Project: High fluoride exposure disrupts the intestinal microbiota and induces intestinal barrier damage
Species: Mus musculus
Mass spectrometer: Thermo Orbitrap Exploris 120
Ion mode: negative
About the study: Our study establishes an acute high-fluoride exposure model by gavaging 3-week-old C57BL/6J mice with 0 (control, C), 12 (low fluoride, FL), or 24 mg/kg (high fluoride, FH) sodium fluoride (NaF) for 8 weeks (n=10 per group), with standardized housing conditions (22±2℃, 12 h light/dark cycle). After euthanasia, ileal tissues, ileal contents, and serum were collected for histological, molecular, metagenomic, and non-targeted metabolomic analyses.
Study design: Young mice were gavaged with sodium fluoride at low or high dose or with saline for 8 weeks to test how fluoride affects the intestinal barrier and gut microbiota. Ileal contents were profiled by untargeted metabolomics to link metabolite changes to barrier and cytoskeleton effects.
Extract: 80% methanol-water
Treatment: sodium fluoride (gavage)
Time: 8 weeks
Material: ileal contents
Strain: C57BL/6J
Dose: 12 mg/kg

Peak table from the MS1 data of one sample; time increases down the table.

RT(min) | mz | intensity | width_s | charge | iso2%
3.53 | 447.154 | 1.4e6 | 2 | 1 | -
3.53 | 483.096 | 7.7e5 | 3 | - | -
3.53 | 708.127 | 6.9e5 | 2 | 1 | 20
3.53 | 415.102 | 6.4e5 | 2 | 1 | -
3.53 | 581.129 | 5.0e5 | 2 | 1 | -
3.53 | 911.228 | 4.2e5 | 1 | 1 | -
3.53 | 402.005 | 3.7e5 | 2 | - | -
3.53 | 517.100 | 3.6e5 | 2 | 1 | -
3.53 | 628.112 | 3.5e5 | 2 | 1 | -
3.53 | 253.050 | 1.5e6 | 2 | 1 | -
3.53 | 877.217 | 1.5e6 | 2 | 1 | 16
3.53 | 859.171 | 9.7e5 | 2 | 1 | -
3.53 | 465.058 | 9.3e5 | 3 | 1 | -
3.53 | 492.077 | 6.9e5 | 3 | - | -
3.53 | 337.149 | 6.3e5 | 2 | - | -
3.53 | 561.254 | 4.1e5 | 2 | - | -
3.53 | 605.244 | 1.8e6 | 2 | 1 | 12
3.53 | 281.139 | 1.6e6 | 2 | 1 | -
3.53 | 666.181 | 4.1e5 | 2 | 1 | -
3.53 | 655.150 | 3.6e5 | 2 | - | -
3.54 | 609.145 | 3.1e6 | 2 | 1 | 7
3.54 | 399.165 | 2.4e6 | 3 | 1 | -
3.54 | 279.090 | 1.7e6 | 3 | 1 | 7
3.54 | 657.228 | 1.1e6 | 1 | 1 | -
3.54 | 289.038 | 7.7e5 | 3 | 1 | -
3.54 | 671.208 | 7.6e5 | 2 | 1 | -
3.54 | 203.092 | 6.7e5 | 2 | - | -
3.54 | 482.169 | 4.3e5 | 3 | - | -
3.54 | 695.174 | 3.9e5 | 3 | - | -
3.54 | 371.134 | 2.9e6 | 2 | 1 | 4
3.54 | 304.114 | 7.5e5 | 2 | - | -
3.54 | 875.202 | 6.1e5 | 2 | 1 | -
3.54 | 483.245 | 5.7e5 | 1 | - | -
3.54 | 215.536 | 4.7e5 | 7 | - | -
3.54 | 499.253 | 4.6e5 | 2 | - | -
3.54 | 158.082 | 4.0e5 | 3 | - | -
3.55 | 277.095 | 7.9e5 | 2 | - | -
3.55 | 513.106 | 7.7e5 | 3 | 1 | -
3.55 | 458.214 | 4.6e5 | 3 | - | -
3.55 | 371.217 | 4.2e5 | 2 | - | -
3.55 | 557.137 | 6.3e5 | 7 | 1 | -
3.55 | 277.155 | 6.2e5 | 2 | 1 | -
3.55 | 301.140 | 6.2e5 | 2 | - | -
3.55 | 481.090 | 4.7e5 | 2 | - | -
3.56 | 172.098 | 1.9e6 | 2 | 1 | -
3.56 | 664.293 | 1.4e6 | 2 | 2 | -
3.56 | 365.080 | 1.2e6 | 3 | 1 | -
3.56 | 533.129 | 8.3e5 | 4 | 1 | -
3.56 | 216.087 | 3.7e5 | 2 | - | -
3.56 | 157.050 | 9.7e5 | 2 | - | -
3.56 | 679.299 | 5.2e5 | 2 | 2 | -
3.56 | 246.098 | 4.2e5 | 2 | - | -
3.56 | 537.197 | 3.7e5 | 2 | - | -
3.57 | 363.108 | 8.1e5 | 3 | - | -
3.57 | 230.139 | 5.0e5 | 2 | - | -
3.57 | 656.296 | 4.5e5 | 2 | 2 | -
3.57 | 256.031 | 7.1e5 | 3 | 2 | -
3.57 | 499.219 | 6.6e5 | 2 | 1 | -
3.58 | 472.200 | 1.9e6 | 2 | 1 | 35
3.58 | 435.140 | 1.8e6 | 2 | 1 | 6
3.58 | 439.218 | 5.0e5 | 3 | 1 | -
3.58 | 497.075 | 2.3e6 | 4 | 1 | 4
3.58 | 248.034 | 9.0e5 | 3 | 2 | -
3.58 | 403.160 | 7.0e5 | 5 | - | -
3.58 | 305.106 | 6.8e5 | 3 | 1 | -
3.58 | 381.191 | 4.0e5 | 3 | 1 | -
3.59 | 603.228 | 6.5e5 | 2 | 1 | -
3.59 | 356.182 | 5.6e5 | 3 | - | -
3.59 | 491.176 | 4.9e5 | 2 | 1 | -
3.59 | 263.039 | 3.6e5 | 4 | - | -
3.59 | 323.080 | 9.1e5 | 3 | 1 | -
3.59 | 486.256 | 4.5e5 | 2 | 1 | -
3.60 | 307.139 | 2.4e6 | 3 | 1 | -
3.60 | 459.129 | 2.0e6 | 2 | 1 | -
3.60 | 365.196 | 1.0e6 | 2 | 1 | -
3.60 | 495.103 | 7.3e5 | 2 | 1 | 38
3.60 | 206.082 | 5.6e5 | 2 | - | -
3.60 | 471.186 | 5.1e5 | 3 | - | -
3.60 | 441.176 | 5.1e5 | 4 | 1 | -
3.60 | 390.134 | 4.9e5 | 2 | - | -
3.60 | 525.034 | 1.4e6 | 4 | 1 | -
3.60 | 421.183 | 1.1e6 | 2 | 1 | -
3.60 | 583.268 | 8.1e5 | 2 | 2 | -
3.61 | 466.234 | 2.3e6 | 2 | 1 | 5
3.61 | 381.075 | 2.3e6 | 4 | 1 | 5
3.61 | 247.118 | 1.6e6 | 2 | 1 | -
3.61 | 593.150 | 9.9e5 | 3 | 1 | -
3.61 | 186.113 | 5.1e5 | 2 | - | -
3.61 | 277.155 | 2.3e6 | 2 | 1 | -
3.61 | 565.119 | 2.0e6 | 3 | 1 | 7
3.61 | 449.202 | 7.1e5 | 3 | 1 | -
3.61 | 420.169 | 5.3e5 | 3 | - | -
3.61 | 387.129 | 4.0e5 | 2 | - | -
3.62 | 408.151 | 7.8e5 | 3 | 1 | -
3.62 | 160.842 | 7.4e5 | 5 | - | -
3.62 | 523.219 | 4.3e5 | 2 | - | -
3.62 | 489.198 | 3.9e5 | 2 | - | -
3.62 | 473.109 | 1.7e6 | 2 | 1 | -
3.62 | 213.963 | 7.7e5 | 8 | - | -
3.62 | 294.098 | 7.7e5 | 3 | - | -
3.62 | 162.839 | 6.8e5 | 6 | - | -
3.62 | 535.181 | 6.3e5 | 2 | 1 | -
3.62 | 527.050 | 3.9e5 | 10 | - | -
3.63 | 376.179 | 4.4e5 | 4 | 1 | -
3.63 | 415.103 | 2.3e6 | 2 | 1 | -
3.63 | 655.289 | 5.4e5 | 2 | 2 | -
3.63 | 361.095 | 4.1e5 | 5 | - | -
3.63 | 637.307 | 3.7e5 | 4 | - | -
3.64 | 335.125 | 8.2e5 | 2 | 1 | -
3.64 | 239.092 | 1.8e6 | 2 | 1 | -
3.64 | 241.108 | 1.7e6 | 2 | 1 | -
3.64 | 649.288 | 1.1e6 | 1 | 2 | -
3.64 | 481.244 | 9.0e5 | 3 | 1 | -
3.64 | 565.191 | 7.8e5 | 2 | 1 | -
3.64 | 674.284 | 7.4e5 | 2 | 2 | -
3.64 | 549.254 | 5.0e5 | 2 | 1 | -
3.64 | 533.224 | 4.1e5 | 2 | - | -
3.64 | 541.265 | 3.8e5 | 2 | 1 | -
3.65 | 535.108 | 1.9e6 | 3 | 1 | 9
3.65 | 338.171 | 1.8e6 | 3 | 1 | -
3.65 | 633.292 | 1.2e6 | 2 | 2 | -
3.65 | 225.113 | 1.2e6 | 2 | - | -
3.65 | 72.922 | 1.0e6 | 2 | - | -
3.65 | 609.146 | 8.5e5 | 2 | 1 | -
3.65 | 243.061 | 8.1e5 | 13 | - | -
3.65 | 651.282 | 7.8e5 | 2 | 2 | -
3.65 | 72.978 | 6.8e5 | 2 | - | -
3.65 | 192.066 | 6.5e5 | 2 | - | -
3.65 | 230.103 | 6.5e5 | 2 | - | -
3.65 | 320.117 | 5.5e5 | 5 | - | -
3.65 | 514.073 | 5.3e5 | 6 | 1 | -
3.65 | 516.262 | 4.6e5 | 3 | 1 | -
3.65 | 433.113 | 4.0e5 | 2 | - | -
3.65 | 433.207 | 3.8e5 | 4 | - | -
3.65 | 275.103 | 3.8e5 | 2 | - | -
3.65 | 429.082 | 1.7e6 | 3 | 1 | -
3.65 | 387.092 | 1.6e6 | 2 | 1 | -
3.65 | 467.166 | 1.4e6 | 2 | 1 | -
3.65 | 685.299 | 7.0e5 | 3 | 2 | -
3.65 | 371.134 | 6.4e5 | 2 | 1 | -
3.65 | 247.543 | 5.0e5 | 6 | - | -
3.65 | 334.132 | 4.8e5 | 3 | - | -
3.65 | 295.102 | 4.6e5 | 7 | - | -
3.65 | 427.197 | 4.4e5 | 4 | 1 | -
3.65 | 316.166 | 3.5e5 | 2 | - | -
3.66 | 514.284 | 2.4e6 | 3 | 1 | 5
3.66 | 217.108 | 6.5e5 | 3 | - | -
3.66 | 292.122 | 4.6e5 | 3 | - | -
3.66 | 380.174 | 2.5e6 | 3 | 1 | -
3.66 | 495.118 | 8.5e5 | 6 | - | -
3.66 | 317.124 | 6.5e5 | 4 | 1 | -
3.66 | 553.322 | 3.6e5 | 3 | - | -
3.67 | 513.070 | 2.2e6 | 6 | - | -
3.67 | 346.077 | 1.3e6 | 2 | 1 | 10
3.67 | 567.171 | 1.1e6 | 2 | 1 | -
3.67 | 319.058 | 7.3e5 | 2 | 1 | 31
3.67 | 365.080 | 6.9e5 | 3 | - | -
3.67 | 364.178 | 6.6e5 | 3 | 1 | -
3.67 | 247.118 | 4.7e5 | 2 | - | -
3.67 | 379.212 | 3.9e5 | 3 | - | -
3.67 | 317.160 | 3.8e5 | 2 | - | -
3.67 | 321.101 | 7.3e5 | 4 | - | -
3.67 | 311.139 | 6.6e5 | 2 | - | -
3.68 | 237.080 | 1.7e6 | 6 | - | -
3.68 | 259.155 | 4.2e5 | 2 | - | -
3.68 | 392.137 | 1.7e6 | 3 | 1 | -
3.68 | 261.134 | 1.3e6 | 3 | 1 | -
3.68 | 461.108 | 1.2e6 | 5 | 1 | -
3.68 | 508.221 | 8.0e5 | 2 | 1 | -
3.68 | 121.029 | 5.4e5 | 3 | - | -
3.68 | 417.118 | 5.1e5 | 2 | 1 | -
3.68 | 353.125 | 5.1e5 | 10 | - | -
3.68 | 511.284 | 3.7e5 | 4 | - | -
3.69 | 527.250 | 6.4e5 | 3 | - | -
3.69 | 172.097 | 5.0e5 | 2 | - | -
3.69 | 403.197 | 4.0e5 | 5 | - | -
3.69 | 455.250 | 4.0e5 | 3 | - | -
3.69 | 281.069 | 3.9e5 | 4 | - | -
3.69 | 363.075 | 3.8e5 | 3 | - | -
3.69 | 348.148 | 3.5e5 | 3 | - | -
3.69 | 307.085 | 9.5e5 | 3 | 1 | -
3.69 | 785.192 | 7.7e5 | 2 | 1 | -
3.69 | 739.187 | 3.6e5 | 4 | 1 | -
3.69 | 240.124 | 3.5e5 | 2 | - | -
3.70 | 487.124 | 1.7e6 | 2 | 1 | -
3.70 | 295.060 | 7.1e5 | 2 | - | -
3.70 | 755.218 | 4.7e5 | 2 | 1 | -
3.70 | 564.099 | 1.5e6 | 2 | 1 | -
3.70 | 569.091 | 9.1e5 | 2 | 1 | -
3.70 | 405.171 | 6.4e5 | 3 | - | -
3.70 | 851.260 | 5.6e5 | 1 | 1 | -
3.70 | 531.113 | 4.4e5 | 2 | - | -
3.71 | 294.601 | 1.4e6 | 8 | - | -
3.71 | 633.293 | 1.4e6 | 4 | 2 | -
3.71 | 207.069 | 1.1e6 | 4 | - | -
3.71 | 533.129 | 6.7e5 | 2 | 1 | -
3.71 | 241.071 | 6.3e5 | 4 | - | -
3.71 | 411.071 | 4.8e5 | 2 | 1 | -
3.71 | 473.145 | 3.8e5 | 2 | - | -
3.71 | 640.282 | 3.5e5 | 2 | - | -
